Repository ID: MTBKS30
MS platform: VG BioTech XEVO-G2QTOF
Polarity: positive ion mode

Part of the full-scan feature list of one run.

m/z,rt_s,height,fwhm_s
551.128,161,3.9e2,2
182.053,161,6.6e2,1
183.063,161,5.0e2,2
516.125,161,3.5e2,1
1116.182,162,5.5e2,1
1114.189,162,4.3e2,3
763.120,162,4.7e2,0
707.192,162,4.4e2,1
141.959,162,3.6e2,2
193.067,162,2.8e2,1
497.103,162,6.9e2,1
1119.206,162,4.4e2,1
500.125,162,5.2e2,1
266.158,162,4.0e2,2
601.090,162,3.2e2,2
394.062,162,7.2e2,2
707.181,162,6.7e2,2
135.044,162,5.1e2,3
177.054,162,3.1e2,1
1119.191,162,2.8e2,1
497.115,162,6.7e2,1
1115.177,162,4.0e2,2
266.162,162,3.1e2,1
1470.291,162,3.0e2,1
728.173,162,3.7e2,1
763.115,162,4.6e2,1
1118.229,163,5.9e2,4
394.067,163,5.3e2,1
1471.328,163,3.8e2,1
288.015,163,4.8e2,3
709.189,163,2.9e2,1
335.080,163,4.4e2,1
497.109,163,4.2e2,1
398.144,163,3.2e2,1
601.088,163,5.3e2,1
400.157,163,4.9e2,1
709.209,163,4.2e2,1
449.195,163,3.4e2,2
110.019,164,4.2e2,3
1115.224,164,3.0e2,1
762.105,164,5.3e2,2
691.188,164,4.5e2,2
394.059,164,5.4e2,1
551.122,164,3.5e2,4
139.040,164,2.9e2,1
307.082,164,3.3e2,2
449.202,164,3.1e2,3
747.157,164,3.0e2,1
691.195,164,5.9e2,2
408.018,164,3.5e2,1
408.012,164,4.8e2,1
498.010,164,3.0e2,2
394.066,164,3.7e2,2
499.121,164,3.2e2,1
335.075,164,3.2e2,1
400.165,165,3.4e2,1
307.160,165,3.2e2,1
288.018,165,5.8e2,2
145.028,165,3.9e2,1
130.964,165,3.3e2,1
287.116,165,5.8e2,2
353.086,165,7.4e2,1
408.017,165,3.8e2,1
179.031,165,6.0e2,1
498.005,165,3.3e2,1
287.110,165,3.3e2,2
408.013,166,3.0e2,1
353.077,166,3.3e2,1
169.978,166,2.8e2,3
448.191,166,4.1e2,1
692.192,166,3.7e2,1
186.956,166,2.8e2,1
356.109,166,3.9e2,1
354.099,167,3.1e2,1
181.048,167,4.8e2,3
307.174,167,3.7e2,1
154.990,167,3.6e2,1
408.020,167,2.9e2,1
353.090,167,3.1e2,0
182.984,167,3.0e2,3
162.054,168,3.2e2,2
559.193,168,4.7e2,2
691.186,168,3.0e2,1
393.057,168,4.9e2,2
110.020,168,4.7e2,6
146.060,169,5.5e2,2
190.076,169,2.9e2,1
209.093,169,3.7e2,2
169.978,169,4.7e2,1
202.949,170,3.1e2,1
186.955,170,3.8e2,1
146.061,170,3.3e2,1
128.951,170,4.6e2,6
231.173,170,3.7e2,1
354.096,170,3.1e2,1
179.034,171,5.8e2,2
186.958,171,3.8e2,1
355.100,171,7.7e2,1
164.045,171,3.6e2,1
393.055,171,3.4e2,2
154.990,172,3.3e2,1
111.020,172,4.0e2,5
231.173,172,2.8e2,0
205.098,172,4.2e2,0
774.230,172,3.2e2,1
130.009,172,3.2e2,4
141.959,172,2.9e2,1
320.150,173,5.8e2,2
186.956,173,3.4e2,1
171.993,173,3.0e2,1
128.954,174,3.2e2,1
320.155,174,7.6e2,1
320.143,175,3.0e2,1
627.157,175,4.1e2,1
517.139,175,2.9e2,1
202.952,175,2.8e2,1
169.973,175,3.0e2,1
465.107,176,4.2e2,1
141.958,176,3.1e2,1
517.139,176,3.1e2,0
186.957,176,3.9e2,2
158.004,176,7.1e2,1
169.978,176,4.3e2,3
517.128,176,3.3e2,1
627.155,177,5.1e2,1
111.022,177,3.1e2,1
130.008,177,3.0e2,2
128.949,177,3.9e2,1
158.002,177,6.2e2,3
355.103,177,3.5e2,3
182.985,177,3.3e2,1
111.019,177,4.0e2,1
465.103,177,3.0e2,1
709.195,177,3.1e2,1
627.168,178,3.0e2,1
319.149,178,5.4e2,2
171.993,178,3.2e2,5
169.978,178,3.8e2,1
158.005,179,5.4e2,2
128.948,179,3.1e2,1
141.960,179,3.1e2,2
169.981,179,3.0e2,1
130.966,179,7.3e2,3
130.007,180,4.1e2,2
169.978,180,4.4e2,4
186.952,180,4.0e2,0
355.104,181,3.6e2,1
110.020,181,4.7e2,3
128.950,181,4.5e2,1
202.953,181,3.2e2,2
130.007,181,2.9e2,2
186.954,182,3.3e2,1
130.158,182,4.5e2,1
377.066,182,3.2e2,1
165.056,182,4.0e2,1
325.045,182,2.8e2,3
760.236,182,5.0e2,1
111.021,182,3.4e2,3
164.045,182,2.9e2,1
760.222,182,3.1e2,1
377.058,183,3.1e2,2
595.160,183,6.0e2,1
450.113,183,5.5e2,2
612.166,183,6.1e2,1
339.109,183,3.8e2,2
148.046,183,7.0e2,1
377.062,183,6.2e2,2
795.181,183,3.2e2,1
130.008,183,2.9e2,1
612.155,184,3.9e2,1
393.056,184,7.6e2,1
611.152,184,5.3e2,2
158.007,184,2.9e2,1
760.234,185,2.9e2,2
181.085,185,4.1e2,1
181.049,185,5.5e2,1
175.149,185,4.1e2,3
353.086,185,5.5e2,0
111.019,186,3.4e2,1
356.101,186,7.2e2,1
353.093,186,3.5e2,1
181.084,186,3.4e2,1
141.959,186,4.5e2,1
295.131,187,6.0e2,3
356.110,187,4.0e2,1
393.053,187,6.3e2,1
186.956,187,3.6e2,1
127.075,187,3.1e2,1
393.070,187,4.3e2,2
344.129,188,6.0e2,2
595.176,189,4.5e2,2
449.110,189,7.6e2,4
131.071,189,3.1e2,3
365.075,189,3.6e2,2
612.180,189,3.4e2,2
380.012,190,3.5e2,2
319.112,190,4.2e2,1
128.952,190,3.5e2,4
319.122,190,3.0e2,1
182.983,190,3.4e2,1
